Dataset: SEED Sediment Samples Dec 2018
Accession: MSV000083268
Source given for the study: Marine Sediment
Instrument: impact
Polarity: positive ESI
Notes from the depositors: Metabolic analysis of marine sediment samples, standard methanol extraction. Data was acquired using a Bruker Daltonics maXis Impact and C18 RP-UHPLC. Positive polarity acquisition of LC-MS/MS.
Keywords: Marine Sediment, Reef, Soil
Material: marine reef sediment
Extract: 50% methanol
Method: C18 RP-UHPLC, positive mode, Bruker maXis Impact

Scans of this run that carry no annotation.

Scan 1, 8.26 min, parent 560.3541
<pre>
560.3524, 1.000
310.2816, 0.027
309.2783, 0.130
307.2625, 0.017
177.1122, 0.005
133.0837, 0.005
89.0584, 0.005
</pre>

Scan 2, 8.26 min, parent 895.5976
<pre>
895.5956, 1.000
807.5460, 0.031
717.2479, 0.019
660.2982, 0.026
659.2870, 0.077
582.3575, 0.032
307.2614, 0.021
284.2706, 0.024
283.2620, 0.024
256.8192, 0.013
</pre>

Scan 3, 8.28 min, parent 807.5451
<pre>
807.5447, 1.000
284.2656, 0.006
283.2626, 0.007
</pre>

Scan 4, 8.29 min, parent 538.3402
<pre>
538.3391, 1.000
311.2854, 0.006
310.2824, 0.023
309.2787, 0.107
133.0853, 0.010
95.0852, 0.006
89.0594, 0.005
</pre>

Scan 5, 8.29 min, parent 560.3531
<pre>
560.3516, 1.000
419.7241, 0.011
310.2798, 0.022
309.2766, 0.107
307.2592, 0.011
133.0827, 0.014
95.0862, 0.013
</pre>

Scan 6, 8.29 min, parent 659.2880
<pre>
659.2862, 1.000
657.4166, 0.037
656.4356, 0.029
656.3633, 0.028
539.3434, 0.032
538.8438, 0.076
538.3403, 0.049
517.3381, 0.034
354.0720, 0.028
133.0853, 0.035
</pre>

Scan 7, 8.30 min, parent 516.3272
<pre>
516.3257, 1.000
513.3174, 0.005
310.2806, 0.021
309.2780, 0.136
177.1081, 0.006
135.1174, 0.006
133.0844, 0.008
95.0836, 0.005
</pre>

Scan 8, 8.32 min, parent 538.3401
<pre>
538.3408, 1.000
311.2955, 0.113
309.2799, 0.185
284.2978, 0.030
283.2665, 0.042
282.2787, 0.051
256.2647, 0.042
133.0863, 0.031
95.0841, 0.038
</pre>

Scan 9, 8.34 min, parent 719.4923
<pre>
719.4922, 1.000
283.2627, 0.005
</pre>

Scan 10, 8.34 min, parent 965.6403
<pre>
965.6406, 1.000
675.4574, 0.006
310.2806, 0.015
309.2763, 0.022
</pre>

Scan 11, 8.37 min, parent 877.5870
<pre>
877.5872, 1.000
310.2820, 0.009
309.2784, 0.013
</pre>

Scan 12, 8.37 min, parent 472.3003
<pre>
472.3010, 1.000
309.2739, 0.178
</pre>

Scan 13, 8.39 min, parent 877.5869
<pre>
877.5873, 1.000
876.0518, 0.005
875.5546, 0.006
789.5247, 0.006
310.2826, 0.012
309.2767, 0.011
89.0600, 0.005
</pre>

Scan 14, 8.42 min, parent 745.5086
<pre>
745.5078, 1.000
310.2822, 0.006
</pre>

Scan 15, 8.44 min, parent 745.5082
<pre>
745.5082, 1.000
</pre>

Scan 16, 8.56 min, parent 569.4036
<pre>
569.4031, 1.000
567.3537, 0.092
312.3282, 0.081
312.2981, 0.058
311.2952, 0.190
284.2955, 0.113
80.9455, 0.053
</pre>

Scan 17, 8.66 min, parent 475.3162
<pre>
475.3199, 0.239
364.1948, 0.064
363.1938, 0.200
252.0675, 0.121
251.0637, 1.000
184.8857, 0.050
171.0974, 0.462
160.9961, 0.052
120.9653, 0.178
</pre>

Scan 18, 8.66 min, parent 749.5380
<pre>
749.5417, 1.000
747.5348, 0.034
746.5110, 0.038
80.9457, 0.037
</pre>

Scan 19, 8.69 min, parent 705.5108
<pre>
705.5138, 1.000
703.4515, 0.035
702.9390, 0.026
702.4834, 0.034
651.4001, 0.028
307.2584, 0.037
242.8418, 0.032
241.1816, 0.034
227.1983, 0.029
</pre>

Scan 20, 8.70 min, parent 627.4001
<pre>
627.4008, 1.000
625.0328, 0.142
624.0337, 0.926
542.0111, 0.082
540.0219, 0.077
479.9838, 0.064
395.3687, 0.041
311.2932, 0.103
307.2601, 0.051
184.8863, 0.042
</pre>

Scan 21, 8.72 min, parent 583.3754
<pre>
583.3741, 1.000
558.0168, 0.040
475.9838, 0.009
313.3020, 0.010
312.2952, 0.018
311.2927, 0.101
184.8897, 0.012
</pre>

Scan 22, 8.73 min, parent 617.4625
<pre>
617.4593, 1.000
558.0150, 0.240
540.0057, 0.679
477.9879, 0.217
475.9919, 0.111
455.9872, 0.120
415.9725, 0.104
413.9756, 0.089
393.9700, 0.124
331.9535, 0.081
</pre>

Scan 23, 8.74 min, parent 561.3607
<pre>
561.3604, 1.000
559.5150, 0.007
559.3760, 0.007
559.3400, 0.007
559.1235, 0.015
312.2951, 0.026
311.2948, 0.123
184.8892, 0.010
</pre>

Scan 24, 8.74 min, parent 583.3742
<pre>
583.3749, 1.000
558.0082, 0.159
311.2938, 0.189
184.8885, 0.080
</pre>

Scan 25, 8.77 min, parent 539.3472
<pre>
539.3475, 1.000
537.2526, 0.010
312.2965, 0.028
311.2940, 0.142
284.2905, 0.022
283.2652, 0.020
282.2836, 0.012
256.2620, 0.021
184.8872, 0.017
89.0606, 0.009
</pre>

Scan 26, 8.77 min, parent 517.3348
<pre>
517.3341, 1.000
312.3002, 0.027
311.2925, 0.149
242.8492, 0.009
184.8868, 0.010
134.0894, 0.009
89.0591, 0.012
</pre>

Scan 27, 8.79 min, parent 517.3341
<pre>
517.3350, 1.000
312.2988, 0.043
311.3449, 0.020
311.2937, 0.136
</pre>

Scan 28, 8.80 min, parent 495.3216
<pre>
495.3210, 1.000
314.0780, 0.020
312.2980, 0.050
311.2924, 0.164
</pre>

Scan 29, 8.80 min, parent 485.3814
<pre>
485.3802, 1.000
312.2961, 0.038
311.2948, 0.145
283.2616, 0.036
265.0806, 0.014
256.2599, 0.032
255.2292, 0.018
228.2307, 0.074
</pre>

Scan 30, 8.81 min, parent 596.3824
<pre>
596.3793, 1.000
337.3084, 0.052
312.3321, 0.049
312.2983, 0.033
307.2678, 0.038
283.2606, 0.054
</pre>

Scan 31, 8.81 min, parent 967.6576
<pre>
967.6570, 1.000
966.1142, 0.006
965.6661, 0.008
965.6044, 0.006
313.3053, 0.006
312.3006, 0.014
311.2959, 0.016
133.0858, 0.008
131.0695, 0.009
</pre>

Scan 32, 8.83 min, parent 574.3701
<pre>
574.3683, 1.000
572.0353, 0.035
337.3098, 0.063
279.2347, 0.045
</pre>

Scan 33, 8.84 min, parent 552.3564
<pre>
552.3553, 1.000
550.6284, 0.082
337.3083, 0.031
</pre>

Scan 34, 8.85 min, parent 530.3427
<pre>
530.3417, 1.000
393.2080, 0.011
338.3139, 0.020
337.3091, 0.076
133.0845, 0.015
</pre>

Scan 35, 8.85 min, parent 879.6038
<pre>
879.6038, 1.000
312.3004, 0.005
311.2953, 0.007
307.2616, 0.005
</pre>

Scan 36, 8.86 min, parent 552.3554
<pre>
552.3560, 0.923
550.6254, 1.000
283.2625, 0.162
223.0647, 0.116
184.8877, 0.244
</pre>

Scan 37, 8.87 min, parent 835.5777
<pre>
835.5771, 1.000
833.5576, 0.017
312.2976, 0.009
311.2927, 0.008
</pre>

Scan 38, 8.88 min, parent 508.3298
<pre>
508.3307, 1.000
337.3097, 0.106
283.2650, 0.074
256.2600, 0.082
184.8872, 0.041
</pre>

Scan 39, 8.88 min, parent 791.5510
<pre>
791.5500, 1.000
789.5369, 0.038
312.2984, 0.005
</pre>

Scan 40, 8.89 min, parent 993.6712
<pre>
993.6714, 1.000
836.5934, 0.027
792.5630, 0.023
791.5546, 0.036
337.3098, 0.023
</pre>

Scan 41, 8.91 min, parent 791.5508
<pre>
791.5520, 1.000
789.5317, 0.109
311.2909, 0.009
307.2621, 0.009
</pre>

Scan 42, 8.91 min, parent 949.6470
<pre>
949.6462, 1.000
947.6149, 0.011
792.5641, 0.018
791.5571, 0.013
789.5515, 0.011
748.5245, 0.012
337.3109, 0.019
307.2576, 0.017
</pre>

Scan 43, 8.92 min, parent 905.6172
<pre>
905.6208, 1.000
747.5284, 0.010
338.3135, 0.011
337.3104, 0.010
</pre>

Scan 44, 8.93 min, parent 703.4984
<pre>
703.4990, 1.000
</pre>

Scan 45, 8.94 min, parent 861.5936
<pre>
861.5937, 1.000
338.3146, 0.007
337.3085, 0.006
</pre>

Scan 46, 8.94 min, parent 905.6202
<pre>
905.6194, 1.000
903.6005, 0.039
817.5859, 0.025
</pre>

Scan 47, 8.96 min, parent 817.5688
<pre>
817.5679, 1.000
</pre>

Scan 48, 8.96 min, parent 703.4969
<pre>
703.5018, 1.000
701.4855, 0.649
307.2646, 0.077
</pre>

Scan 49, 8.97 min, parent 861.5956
<pre>
861.5949, 1.000
859.5627, 0.043
774.5212, 0.054
284.8141, 0.092
</pre>

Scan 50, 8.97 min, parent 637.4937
<pre>
635.1502, 1.000
634.1514, 0.697
312.2968, 0.097
311.2960, 0.443
308.2679, 0.033
284.8133, 0.030
184.8892, 0.050
133.0858, 0.045
89.0610, 0.048
</pre>

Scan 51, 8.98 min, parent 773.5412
<pre>
773.5416, 1.000
307.2622, 0.006
</pre>

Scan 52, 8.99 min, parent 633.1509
<pre>
633.1523, 1.000
631.4816, 0.041
358.0723, 0.046
357.0676, 0.095
356.0679, 0.034
355.0689, 0.037
307.2677, 0.028
301.0588, 0.046
286.0049, 0.028
225.0540, 0.036
</pre>

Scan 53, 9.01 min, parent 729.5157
<pre>
729.5147, 1.000
727.4934, 0.006
685.4260, 0.006
338.3159, 0.008
307.2639, 0.017
</pre>

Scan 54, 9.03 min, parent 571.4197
<pre>
571.4200, 1.000
569.5672, 0.113
568.5684, 0.288
429.3339, 0.075
312.3256, 0.227
311.2929, 0.082
284.3007, 0.094
283.2642, 0.138
199.1642, 0.050
80.9489, 0.067
</pre>

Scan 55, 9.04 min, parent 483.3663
<pre>
483.3662, 1.000
283.2612, 0.028
256.2605, 0.033
</pre>

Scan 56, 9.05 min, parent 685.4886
<pre>
685.4894, 1.000
308.2622, 0.024
307.2653, 0.125
133.0872, 0.038
95.0856, 0.028
</pre>

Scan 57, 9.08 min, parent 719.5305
<pre>
719.5308, 1.000
308.2700, 0.005
307.2658, 0.010
284.8220, 0.008
133.0866, 0.006
</pre>

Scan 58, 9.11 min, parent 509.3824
<pre>
509.3840, 1.000
284.2701, 0.074
283.2635, 0.432
257.2658, 0.049
256.2651, 0.352
228.2389, 0.051
</pre>

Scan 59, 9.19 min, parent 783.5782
<pre>
414.2710, 0.144
413.2681, 0.512
395.3105, 0.025
394.3025, 0.268
393.2989, 1.000
301.1423, 0.048
</pre>

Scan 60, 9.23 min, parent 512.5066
<pre>
512.5054, 0.595
311.2966, 0.086
284.2659, 0.170
283.2643, 0.796
275.2772, 0.030
274.2761, 0.053
257.2677, 0.196
256.2640, 1.000
228.2321, 0.047
88.0758, 0.027
</pre>

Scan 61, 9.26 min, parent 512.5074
<pre>
512.5069, 0.805
311.2935, 0.048
284.2683, 0.170
283.2649, 0.926
274.2773, 0.089
257.2682, 0.175
256.2641, 1.000
228.2340, 0.091
88.0737, 0.042
</pre>

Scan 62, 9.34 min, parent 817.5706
<pre>
817.5727, 1.000
307.2649, 0.019
284.8154, 0.013
184.8875, 0.012
140.0647, 0.013
</pre>

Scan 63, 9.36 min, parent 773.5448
<pre>
773.5444, 1.000
307.2570, 0.007
284.8118, 0.005
227.1979, 0.006
</pre>

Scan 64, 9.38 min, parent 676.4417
<pre>
676.4408, 1.000
674.7598, 0.022
673.4550, 0.020
342.7736, 0.065
284.8178, 0.051
227.2030, 0.121
133.0859, 0.028
</pre>

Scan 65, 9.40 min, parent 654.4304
<pre>
654.4294, 1.000
284.8158, 0.013
228.2053, 0.017
227.2002, 0.196
</pre>

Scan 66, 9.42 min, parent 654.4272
<pre>
654.4296, 1.000
284.8199, 0.081
227.2024, 0.123
190.9013, 0.038
184.8890, 0.073
</pre>

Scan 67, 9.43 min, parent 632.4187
<pre>
632.4153, 1.000
630.7363, 0.007
532.3195, 0.006
355.0800, 0.008
228.2050, 0.031
227.2014, 0.122
109.1036, 0.006
89.0610, 0.005
</pre>

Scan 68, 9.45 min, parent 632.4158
<pre>
632.4148, 1.000
532.3247, 0.015
284.8168, 0.009
228.2070, 0.014
227.2008, 0.131
</pre>

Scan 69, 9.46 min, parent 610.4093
<pre>
610.4016, 1.000
284.8174, 0.005
228.2037, 0.016
227.2019, 0.096
</pre>

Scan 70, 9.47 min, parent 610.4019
<pre>
610.4014, 1.000
284.8127, 0.005
228.2032, 0.013
227.2013, 0.110
184.8897, 0.007
</pre>

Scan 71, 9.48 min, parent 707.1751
<pre>
707.1746, 1.000
610.4017, 0.069
431.0910, 0.032
357.0763, 0.060
356.0771, 0.033
355.0735, 0.043
339.3281, 0.141
285.0128, 0.030
268.9986, 0.037
223.0639, 0.044
</pre>

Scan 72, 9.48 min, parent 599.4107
<pre>
597.7198, 0.047
597.6060, 0.025
597.3865, 0.083
596.6136, 0.040
312.3236, 0.022
284.8174, 0.050
228.2050, 0.152
227.2012, 1.000
</pre>

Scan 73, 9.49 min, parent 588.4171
<pre>
558.0192, 0.059
228.2052, 0.198
227.2011, 1.000
</pre>

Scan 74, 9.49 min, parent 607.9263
<pre>
285.0096, 0.136
284.8165, 0.212
283.2621, 0.194
274.8332, 0.146
227.2009, 1.000
184.8879, 0.128
84.0386, 0.149
</pre>

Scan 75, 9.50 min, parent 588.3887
<pre>
588.3886, 1.000
558.0255, 0.006
228.2053, 0.015
227.2015, 0.086
</pre>

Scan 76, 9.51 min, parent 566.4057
<pre>
312.3253, 0.036
311.2923, 0.054
310.3117, 0.033
284.8111, 0.025
284.2935, 0.054
282.2805, 0.055
228.2042, 0.149
227.2015, 1.000
109.1011, 0.030
</pre>

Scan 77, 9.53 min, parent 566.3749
<pre>
566.3746, 1.000
228.2033, 0.009
227.2016, 0.052
</pre>

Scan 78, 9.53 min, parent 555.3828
<pre>
284.8153, 0.025
228.2032, 0.151
227.2010, 1.000
95.0853, 0.021
</pre>

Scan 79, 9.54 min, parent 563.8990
<pre>
562.3701, 0.028
561.4063, 0.026
561.1226, 0.032
539.0137, 0.027
228.2035, 0.250
227.2011, 1.000
184.8866, 0.058
85.1054, 0.030
</pre>

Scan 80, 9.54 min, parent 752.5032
<pre>
752.5053, 1.000
604.3853, 0.053
603.8852, 0.090
603.3810, 0.104
413.2747, 0.053
308.2677, 0.044
307.2644, 0.244
284.8147, 0.135
195.1248, 0.042
133.0854, 0.067
</pre>

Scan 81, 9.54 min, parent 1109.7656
<pre>
1109.7645, 1.000
940.6085, 0.022
307.2717, 0.022
284.8138, 0.037
228.2048, 0.040
227.2018, 0.057
</pre>

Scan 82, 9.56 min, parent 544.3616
<pre>
544.3612, 1.000
541.5422, 0.007
228.2045, 0.012
227.2003, 0.078
</pre>

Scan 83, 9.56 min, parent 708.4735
<pre>
708.4736, 1.000
705.5031, 0.023
560.3522, 0.044
559.8493, 0.110
559.3506, 0.204
558.8334, 0.019
544.3571, 0.026
307.2611, 0.120
177.1107, 0.025
</pre>

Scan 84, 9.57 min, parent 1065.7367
<pre>
1065.7369, 1.000
228.2035, 0.011
227.2021, 0.029
</pre>

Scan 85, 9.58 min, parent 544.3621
<pre>
544.3623, 1.000
541.5348, 0.016
312.2990, 0.008
285.3008, 0.009
257.2749, 0.006
227.2015, 0.037
190.9053, 0.008
184.8880, 0.015
</pre>

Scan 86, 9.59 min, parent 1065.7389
<pre>
1065.7394, 1.000
227.2029, 0.070
</pre>

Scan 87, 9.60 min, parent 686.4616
<pre>
686.4623, 1.000
684.4701, 0.037
537.8370, 0.046
355.0692, 0.036
342.0191, 0.043
341.0147, 0.035
308.2668, 0.053
307.2636, 0.104
284.8160, 0.040
190.9054, 0.052
</pre>

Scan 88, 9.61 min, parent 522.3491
<pre>
522.3472, 1.000
227.1998, 0.068
80.9465, 0.013
</pre>

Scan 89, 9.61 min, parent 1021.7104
<pre>
1021.7112, 1.000
228.2042, 0.013
227.2002, 0.025
</pre>

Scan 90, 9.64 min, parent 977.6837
<pre>
977.6835, 1.000
228.2054, 0.013
227.2011, 0.023
</pre>

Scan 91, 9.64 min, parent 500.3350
<pre>
500.3337, 1.000
228.2043, 0.039
227.1992, 0.153
184.8880, 0.099
162.9072, 0.043
80.9463, 0.046
</pre>

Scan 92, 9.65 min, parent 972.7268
<pre>
972.7266, 0.110
359.2775, 0.020
228.2047, 0.160
227.2013, 1.000
</pre>

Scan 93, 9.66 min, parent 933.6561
<pre>
933.6566, 1.000
228.2050, 0.011
227.2012, 0.022
</pre>

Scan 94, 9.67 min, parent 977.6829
<pre>
977.6829, 1.000
974.7256, 0.008
284.8122, 0.015
228.2060, 0.013
227.2003, 0.037
</pre>

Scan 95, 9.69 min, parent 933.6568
<pre>
933.6562, 1.000
228.2041, 0.013
227.2015, 0.026
</pre>

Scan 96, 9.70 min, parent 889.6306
<pre>
889.6295, 1.000
228.2040, 0.008
227.2007, 0.015
</pre>

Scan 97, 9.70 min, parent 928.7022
<pre>
928.6968, 0.048
271.2252, 0.021
228.2047, 0.182
227.2008, 1.000
</pre>

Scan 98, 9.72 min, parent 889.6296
<pre>
889.6298, 1.000
228.2046, 0.009
227.2013, 0.020
</pre>

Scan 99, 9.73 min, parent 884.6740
<pre>
884.6734, 0.090
228.2046, 0.141
227.2011, 1.000
</pre>

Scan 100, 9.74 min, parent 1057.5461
<pre>
892.6492, 0.044
891.6342, 0.204
890.6351, 0.542
889.6276, 1.000
190.9023, 0.047
</pre>

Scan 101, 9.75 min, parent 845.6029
<pre>
845.6033, 1.000
228.2046, 0.008
227.2010, 0.012
</pre>

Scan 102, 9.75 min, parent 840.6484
<pre>
840.6478, 0.106
228.2043, 0.151
227.2013, 1.000
</pre>

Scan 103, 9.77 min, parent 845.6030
<pre>
845.6030, 1.000
228.2048, 0.008
227.2010, 0.015
</pre>

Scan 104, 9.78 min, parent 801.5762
<pre>
801.5762, 1.000
228.2042, 0.005
227.2011, 0.009
</pre>

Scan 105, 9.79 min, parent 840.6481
<pre>
840.6473, 0.049
271.2299, 0.021
229.2065, 0.020
228.2041, 0.151
227.2012, 1.000
</pre>

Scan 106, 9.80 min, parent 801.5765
<pre>
801.5765, 1.000
228.2043, 0.006
227.2011, 0.010
</pre>

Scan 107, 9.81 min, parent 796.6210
<pre>
796.6215, 0.073
228.2047, 0.149
227.2011, 1.000
</pre>

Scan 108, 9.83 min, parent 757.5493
<pre>
757.5496, 1.000
227.2009, 0.006
</pre>

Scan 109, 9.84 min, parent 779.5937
<pre>
777.5752, 0.041
777.5263, 0.036
776.5307, 0.126
344.7737, 0.033
342.7833, 0.032
284.8132, 0.060
228.2041, 0.116
227.2012, 1.000
140.0661, 0.030
</pre>

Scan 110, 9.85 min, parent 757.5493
<pre>
757.5493, 1.000
227.2014, 0.006
</pre>

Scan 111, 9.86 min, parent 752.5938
<pre>
752.5921, 0.039
711.3875, 0.041
710.3912, 0.028
709.3884, 0.059
228.2049, 0.151
227.2013, 1.000
</pre>

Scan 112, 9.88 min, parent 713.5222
<pre>
713.5223, 1.000
</pre>

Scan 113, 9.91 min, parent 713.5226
<pre>
713.5229, 1.000
</pre>

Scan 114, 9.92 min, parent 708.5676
<pre>
513.3469, 0.039
284.8176, 0.027
228.2047, 0.124
227.2013, 1.000
184.8895, 0.021
</pre>

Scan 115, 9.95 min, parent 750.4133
<pre>
713.3898, 0.024
712.3878, 0.250
711.3859, 0.571
710.3885, 0.554
709.3853, 1.000
693.3511, 0.029
284.8159, 0.028
</pre>

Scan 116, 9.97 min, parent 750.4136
<pre>
713.3927, 0.041
712.3856, 0.138
711.3859, 0.565
710.3898, 0.465
709.3836, 1.000
693.3430, 0.021
284.8115, 0.026
</pre>

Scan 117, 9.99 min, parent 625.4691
<pre>
625.4686, 1.000
623.0355, 0.156
622.0325, 0.683
558.0212, 0.027
541.0121, 0.017
540.0086, 0.084
477.9915, 0.031
475.9972, 0.018
455.9904, 0.017
393.9722, 0.023
</pre>

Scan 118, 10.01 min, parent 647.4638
<pre>
647.4634, 1.000
442.3018, 0.078
441.2936, 0.105
403.2370, 0.058
348.1852, 0.042
347.1763, 0.125
291.1154, 0.057
242.8447, 0.049
184.8875, 0.043
147.1177, 0.058
</pre>
